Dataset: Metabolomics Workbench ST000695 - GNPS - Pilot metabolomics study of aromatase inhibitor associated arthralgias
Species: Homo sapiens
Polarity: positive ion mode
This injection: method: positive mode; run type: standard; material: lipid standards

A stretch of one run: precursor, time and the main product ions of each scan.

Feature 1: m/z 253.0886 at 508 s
x=253.0910 y=98
x=195.0361 y=999
x=152.9896 y=26
x=134.9781 y=67
x=116.9681 y=715
x=114.9530 y=23
x=88.9377 y=19
x=59.0631 y=477

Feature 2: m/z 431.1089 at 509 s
x=431.1130 y=114
x=310.8954 y=12
x=237.0834 y=999
x=195.0364 y=597
x=152.9900 y=18
x=134.9790 y=22
x=116.9686 y=158

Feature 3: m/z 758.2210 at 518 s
x=758.2213 y=999
x=503.1070 y=144
x=429.0887 y=97
x=415.0366 y=59
x=359.0289 y=12
x=355.0697 y=57
x=341.0179 y=73
x=326.9669 y=13
x=299.0624 y=27
x=295.1025 y=8
x=281.0517 y=150
x=221.0846 y=33
x=207.0316 y=11
x=147.0651 y=13

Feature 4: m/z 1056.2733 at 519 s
x=1056.2755 y=999
x=519.1390 y=27
x=503.1044 y=16
x=445.1191 y=123
x=429.0884 y=86
x=371.1011 y=192
x=359.0289 y=7
x=355.0700 y=145
x=341.0174 y=36
x=299.0604 y=7
x=297.0811 y=10
x=281.0505 y=29
x=266.9985 y=11
x=223.0645 y=6

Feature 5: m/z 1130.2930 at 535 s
x=1130.2939 y=999
x=1126.6559 y=6
x=519.1390 y=25
x=503.1069 y=20
x=445.1200 y=126
x=429.0884 y=76
x=415.0358 y=6
x=371.1015 y=177
x=355.0702 y=117
x=341.0185 y=28
x=299.0632 y=6
x=297.0826 y=8
x=281.0511 y=23
x=266.9999 y=7

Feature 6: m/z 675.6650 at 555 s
x=675.6644 y=175
x=658.6382 y=64
x=640.6263 y=999
x=638.5750 y=21
x=360.3520 y=578
x=281.2838 y=13

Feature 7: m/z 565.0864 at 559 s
x=565.0860 y=86
x=371.0552 y=999
x=353.0493 y=19
x=329.0078 y=106
x=310.9971 y=38
x=268.9504 y=23
x=195.0364 y=226
x=116.9679 y=18

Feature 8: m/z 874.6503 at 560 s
x=874.6479 y=819
x=680.6187 y=999
x=217.0177 y=459

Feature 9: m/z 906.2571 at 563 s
x=906.2596 y=999
x=889.2327 y=13
x=651.1445 y=6
x=503.1070 y=18
x=429.0887 y=188
x=415.0380 y=12
x=359.0295 y=7
x=355.0703 y=130
x=341.0180 y=43
x=299.0623 y=7
x=295.1026 y=13
x=281.0512 y=33
x=221.0841 y=31
x=207.0328 y=6

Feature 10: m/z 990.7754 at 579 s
x=990.7734 y=999
x=955.6100 y=184
x=927.5449 y=174
x=925.5495 y=118
x=909.5388 y=160
x=895.5159 y=108
x=797.0592 y=146
x=445.1203 y=216
x=429.0866 y=182
x=372.0978 y=92
x=371.1020 y=313
x=355.0737 y=348
x=341.0157 y=103
x=281.0507 y=105

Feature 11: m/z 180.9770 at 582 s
x=139.9990 y=258
x=139.9640 y=403
x=135.1030 y=254
x=131.9591 y=90
x=122.9394 y=116
x=120.9636 y=173
x=103.9523 y=160
x=102.9688 y=106
x=98.9755 y=999
x=79.0539 y=93
x=77.0417 y=115
x=71.9532 y=67
x=62.9318 y=62
x=61.0676 y=123

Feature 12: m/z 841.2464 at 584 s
x=841.2446 y=999
x=629.0067 y=30
x=519.1378 y=34
x=503.1088 y=77
x=445.1185 y=248
x=429.0887 y=200
x=371.0999 y=562
x=355.0697 y=557
x=341.0142 y=134
x=299.0650 y=34
x=297.0826 y=105
x=281.0502 y=183
x=266.9966 y=68
x=223.0616 y=82

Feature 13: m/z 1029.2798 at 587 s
x=1029.2859 y=999
x=447.1198 y=76
x=445.1223 y=156
x=431.0889 y=127
x=429.0872 y=153
x=373.1019 y=113
x=372.1015 y=141
x=371.1018 y=261
x=357.0670 y=139
x=356.0687 y=97
x=355.0674 y=214
x=343.0160 y=69
x=341.0164 y=97
x=281.0502 y=83

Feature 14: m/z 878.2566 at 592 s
x=878.2578 y=999
x=519.1412 y=39
x=503.1090 y=78
x=445.1204 y=291
x=429.0885 y=280
x=371.1017 y=622
x=355.0703 y=668
x=341.0186 y=178
x=299.0626 y=39
x=297.0824 y=99
x=281.0517 y=207
x=266.9991 y=72
x=223.0634 y=95
x=207.0319 y=27

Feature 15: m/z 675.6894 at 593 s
x=658.6491 y=999
x=656.5353 y=11
x=640.6287 y=775
x=360.3527 y=133
x=338.3420 y=362
x=321.3167 y=67
x=303.3044 y=33
x=254.2509 y=14

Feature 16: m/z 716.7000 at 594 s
x=716.7014 y=999
x=714.4271 y=16
x=699.5679 y=64
x=698.5500 y=27
x=627.2711 y=50
x=609.2585 y=63
x=553.5001 y=33
x=511.4095 y=29
x=488.7971 y=18
x=464.2236 y=17
x=385.0187 y=20
x=369.0169 y=19
x=356.9837 y=41
x=59.0618 y=119

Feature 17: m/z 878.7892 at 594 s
x=503.1124 y=97
x=446.1223 y=179
x=445.1198 y=448
x=430.0891 y=136
x=429.0895 y=427
x=372.1019 y=222
x=371.1017 y=960
x=356.0728 y=275
x=355.0707 y=999
x=341.0182 y=279
x=297.0826 y=156
x=281.0509 y=362
x=266.9984 y=140
x=223.0641 y=173

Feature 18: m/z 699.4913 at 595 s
x=699.4943 y=999
x=697.2465 y=10
x=682.5139 y=7
x=639.2642 y=11
x=601.5197 y=307
x=579.5354 y=226
x=551.1083 y=6
x=447.2438 y=5
x=120.9657 y=8

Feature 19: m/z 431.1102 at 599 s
x=431.1088 y=76
x=237.0829 y=999
x=195.0362 y=606
x=152.9886 y=11
x=134.9782 y=28
x=116.9679 y=124

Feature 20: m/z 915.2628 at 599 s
x=915.2678 y=999
x=519.1419 y=37
x=503.1080 y=78
x=445.1200 y=283
x=429.0891 y=285
x=371.1016 y=567
x=359.0297 y=26
x=355.0710 y=608
x=341.0188 y=160
x=299.0633 y=33
x=297.0833 y=75
x=281.0513 y=178
x=266.9995 y=62
x=223.0639 y=72

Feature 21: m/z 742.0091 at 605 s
x=742.0075 y=999
x=739.6523 y=11
x=706.6698 y=6
x=659.9350 y=111
x=577.8517 y=245
x=576.8392 y=9
x=576.0129 y=5
x=496.4445 y=9

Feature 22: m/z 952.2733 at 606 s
x=952.2771 y=999
x=519.1385 y=31
x=503.1093 y=69
x=445.1188 y=266
x=429.0885 y=255
x=415.0344 y=25
x=371.1019 y=491
x=355.0704 y=530
x=341.0188 y=136
x=299.0623 y=24
x=297.0823 y=56
x=281.0511 y=134
x=266.9997 y=57
x=223.0641 y=47

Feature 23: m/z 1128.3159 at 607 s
x=1128.3142 y=999
x=1111.2878 y=60
x=651.1445 y=12
x=577.1245 y=23
x=503.1080 y=69
x=429.0895 y=187
x=415.0376 y=15
x=369.1215 y=20
x=355.0707 y=165
x=341.0179 y=27
x=299.0624 y=11
x=295.1036 y=26
x=281.0516 y=54
x=221.0847 y=44

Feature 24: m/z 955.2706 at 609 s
x=955.2733 y=999
x=447.1193 y=69
x=446.1213 y=59
x=445.1196 y=78
x=431.0893 y=66
x=430.0895 y=65
x=429.0894 y=75
x=373.0993 y=122
x=372.1013 y=112
x=371.1016 y=186
x=357.0686 y=122
x=356.0703 y=126
x=355.0703 y=204
x=281.0513 y=82

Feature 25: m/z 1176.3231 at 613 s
x=1176.3271 y=999
x=519.1384 y=20
x=446.1201 y=39
x=445.1192 y=93
x=430.0902 y=24
x=429.0884 y=78
x=373.0980 y=18
x=372.0999 y=38
x=371.1011 y=171
x=356.0731 y=36
x=355.0700 y=127
x=341.0171 y=34
x=281.0515 y=34
x=223.0643 y=17

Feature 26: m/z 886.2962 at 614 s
x=886.2961 y=999
x=883.4470 y=6
x=614.8943 y=23
x=613.8925 y=296
x=612.8854 y=23
x=582.8401 y=46
x=581.8364 y=566
x=580.8297 y=44

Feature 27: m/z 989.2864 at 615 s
x=989.2831 y=999
x=519.1374 y=35
x=503.1060 y=58
x=445.1185 y=202
x=429.0885 y=229
x=371.1011 y=383
x=355.0705 y=438
x=341.0176 y=125
x=299.0608 y=20
x=297.0843 y=40
x=281.0511 y=112
x=266.9997 y=37
x=223.0634 y=34
x=221.0836 y=19

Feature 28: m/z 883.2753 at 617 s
x=883.2787 y=999
x=613.8910 y=23
x=612.8882 y=68
x=611.8826 y=107
x=610.8759 y=120
x=609.8689 y=6
x=582.8441 y=6
x=581.8380 y=55
x=580.8296 y=107
x=579.8240 y=203
x=578.8173 y=189
x=577.8115 y=25

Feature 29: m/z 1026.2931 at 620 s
x=1026.2931 y=999
x=519.1387 y=36
x=503.1068 y=66
x=445.1206 y=236
x=429.0891 y=240
x=371.1014 y=437
x=359.0298 y=21
x=355.0703 y=465
x=341.0182 y=113
x=299.0623 y=22
x=297.0826 y=46
x=281.0516 y=117
x=266.9997 y=39
x=223.0638 y=33

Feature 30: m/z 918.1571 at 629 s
x=915.4018 y=43
x=615.8961 y=52
x=615.5160 y=28
x=614.8980 y=360
x=613.8901 y=999
x=612.8853 y=415
x=611.8992 y=70

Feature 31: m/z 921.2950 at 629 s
x=921.3066 y=999
x=918.3572 y=8
x=617.9054 y=6
x=616.9017 y=160
x=615.8987 y=186
x=614.8960 y=112
x=613.8916 y=36
x=612.8882 y=7

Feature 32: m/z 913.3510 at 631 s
x=910.3795 y=23
x=614.8958 y=19
x=613.8905 y=162
x=612.8860 y=347
x=611.8801 y=568
x=610.8740 y=844
x=609.8683 y=999
x=608.8615 y=882
x=607.8537 y=84

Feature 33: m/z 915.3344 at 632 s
x=915.3315 y=999
x=912.3897 y=16
x=614.8945 y=25
x=613.8922 y=179
x=612.8859 y=451
x=611.8799 y=649
x=610.8732 y=630
x=609.8669 y=76

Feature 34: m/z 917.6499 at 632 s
x=914.4000 y=23
x=614.8961 y=105
x=613.8913 y=742
x=612.8840 y=999
x=611.8799 y=162
x=610.8914 y=24

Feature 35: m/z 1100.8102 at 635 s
x=1100.8147 y=999
x=519.1379 y=27
x=503.1078 y=46
x=446.1208 y=43
x=445.1204 y=153
x=430.0891 y=37
x=429.0891 y=146
x=372.1035 y=60
x=371.1011 y=291
x=356.0703 y=49
x=355.0709 y=259
x=341.0189 y=63
x=297.0829 y=26
x=281.0512 y=62

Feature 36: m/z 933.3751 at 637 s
x=933.3759 y=999
x=930.3751 y=6
x=630.9239 y=15
x=629.9222 y=158
x=628.9160 y=288
x=627.9135 y=27
x=614.8982 y=7
x=613.8920 y=81
x=612.8857 y=137
x=611.8776 y=13

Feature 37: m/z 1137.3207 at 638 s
x=1137.3256 y=999
x=519.1405 y=37
x=503.1063 y=62
x=445.1210 y=218
x=429.0897 y=203
x=372.1044 y=20
x=371.1020 y=370
x=356.0712 y=25
x=355.0714 y=315
x=341.0194 y=73
x=297.0838 y=32
x=281.0514 y=75
x=266.9992 y=25
x=223.0641 y=17

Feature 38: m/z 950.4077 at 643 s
x=950.4080 y=999
x=646.9501 y=36
x=645.9484 y=487
x=644.9401 y=38
x=614.8939 y=19
x=613.8914 y=243
x=612.8856 y=20

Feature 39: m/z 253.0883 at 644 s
x=253.0900 y=139
x=195.0362 y=999
x=193.0039 y=21
x=152.9907 y=26
x=150.9583 y=10
x=134.9796 y=51
x=116.9681 y=679
x=114.9527 y=21
x=92.9336 y=11
x=88.9369 y=28
x=59.0632 y=438

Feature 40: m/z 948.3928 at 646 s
x=948.3913 y=999
x=945.3683 y=8
x=645.9515 y=64
x=644.9398 y=188
x=643.9355 y=206
x=642.9124 y=7
x=614.8963 y=6
x=613.8936 y=40
x=612.8828 y=90
x=611.8794 y=99

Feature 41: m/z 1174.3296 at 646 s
x=1174.3297 y=999
x=519.1594 y=28
x=519.1254 y=21
x=503.1058 y=28
x=445.1191 y=185
x=429.0901 y=153
x=371.1016 y=279
x=355.0693 y=255
x=341.0221 y=60
x=299.0597 y=25
x=297.0864 y=21
x=281.0514 y=58
x=266.9998 y=38
x=223.0663 y=21

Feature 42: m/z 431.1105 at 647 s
x=431.1100 y=110
x=237.0824 y=999
x=195.0359 y=676
x=152.9897 y=16
x=134.9782 y=33
x=116.9676 y=130

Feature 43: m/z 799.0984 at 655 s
x=799.1008 y=181
x=781.0706 y=15
x=605.0734 y=330
x=587.0667 y=30
x=587.0416 y=14
x=553.5091 y=10
x=411.0451 y=999
x=393.0379 y=32
x=217.0178 y=550

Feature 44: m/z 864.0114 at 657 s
x=846.8272 y=999
x=592.5450 y=372
x=590.5593 y=387
x=590.5164 y=139
x=578.5333 y=612
x=564.5138 y=181
x=563.5073 y=226
x=59.0682 y=44

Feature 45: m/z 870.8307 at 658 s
x=870.8265 y=999
x=583.5456 y=297
x=582.5430 y=478
x=581.5403 y=359
x=580.5362 y=142
x=579.5343 y=21
x=254.2535 y=5

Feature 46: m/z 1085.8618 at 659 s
x=1068.7897 y=15
x=1050.7870 y=12
x=990.6792 y=17
x=990.6448 y=12
x=871.7993 y=27
x=871.7652 y=76
x=579.5395 y=25
x=237.0832 y=999
x=195.0364 y=100
x=116.9688 y=14

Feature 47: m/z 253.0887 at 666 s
x=253.0897 y=119
x=195.0362 y=999
x=192.9996 y=13
x=159.0175 y=14
x=152.9880 y=27
x=134.9791 y=56
x=116.9686 y=619
x=114.9541 y=13
x=88.9373 y=16
x=59.0633 y=382

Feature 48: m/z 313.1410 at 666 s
x=313.1378 y=409
x=296.1975 y=352
x=295.2075 y=41
x=226.9843 y=18
x=217.0216 y=106
x=205.0872 y=224
x=149.0237 y=999
x=142.0054 y=57
x=116.9713 y=52
x=104.9990 y=12
x=93.0711 y=23
x=91.0563 y=852
x=81.0731 y=22

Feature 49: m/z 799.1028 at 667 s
x=799.1036 y=196
x=605.0743 y=322
x=587.0713 y=28
x=587.0379 y=20
x=411.0463 y=999
x=393.0407 y=15
x=217.0180 y=493

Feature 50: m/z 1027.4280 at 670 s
x=1027.4261 y=999
x=994.1631 y=10
x=902.3411 y=47
x=761.0209 y=33
x=760.0093 y=149
x=759.0106 y=24
x=636.9525 y=16
x=635.9369 y=139
x=634.9310 y=917
x=633.9287 y=120
x=616.9569 y=13
x=616.9319 y=20
x=534.8475 y=23
x=225.1971 y=24

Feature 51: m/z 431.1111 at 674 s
x=431.1127 y=103
x=237.0832 y=999
x=195.0360 y=639
x=152.9907 y=10
x=134.9781 y=27
x=116.9679 y=140

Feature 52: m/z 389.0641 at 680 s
x=389.0629 y=72
x=371.0547 y=195
x=329.0068 y=14
x=195.0360 y=999
x=152.9895 y=18
x=134.9781 y=37
x=116.9679 y=246

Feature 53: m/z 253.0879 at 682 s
x=253.0894 y=126
x=195.0362 y=999
x=193.0019 y=10
x=152.9891 y=23
x=134.9782 y=53
x=116.9680 y=606
x=114.9526 y=19
x=88.9374 y=20
x=59.0629 y=397

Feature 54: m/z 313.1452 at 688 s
x=313.1446 y=342
x=296.1947 y=75
x=295.2284 y=43
x=269.0414 y=64
x=253.1330 y=33
x=226.9860 y=55
x=222.1187 y=35
x=205.0853 y=252
x=194.1255 y=33
x=149.0232 y=999
x=119.0873 y=32
x=105.0298 y=47
x=91.0551 y=863
x=59.0630 y=41

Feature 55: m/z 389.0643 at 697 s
x=389.0643 y=67
x=371.0545 y=187
x=329.0075 y=13
x=195.0358 y=999
x=152.9884 y=18
x=134.9782 y=36
x=116.9679 y=241

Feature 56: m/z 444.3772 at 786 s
x=444.3797 y=999
x=427.3771 y=316
x=427.3062 y=920
x=409.3914 y=39
x=409.3629 y=103
x=384.2197 y=181
x=347.3156 y=47
x=315.1847 y=322
x=250.1786 y=181
x=217.0186 y=56
x=195.0368 y=44
x=185.1162 y=190
x=121.0654 y=56
x=59.0627 y=479

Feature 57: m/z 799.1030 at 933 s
x=799.1009 y=184
x=781.0818 y=18
x=605.0739 y=310
x=587.0590 y=42
x=411.0460 y=999
x=393.0333 y=23
x=217.0175 y=530

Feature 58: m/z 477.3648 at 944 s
x=477.3703 y=999
x=460.2920 y=67
x=460.2661 y=89
x=442.3393 y=142
x=442.3170 y=131
x=417.0542 y=85
x=417.0002 y=42
x=416.9916 y=106
x=303.0535 y=54
x=283.1124 y=35
x=217.0204 y=61
x=195.0370 y=341
x=89.0609 y=29
x=59.0623 y=363

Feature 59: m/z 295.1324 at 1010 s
x=295.1354 y=44
x=237.0829 y=999
x=196.0407 y=16
x=195.0358 y=842
x=152.9881 y=18
x=134.9783 y=56
x=116.9680 y=441
x=59.0626 y=12
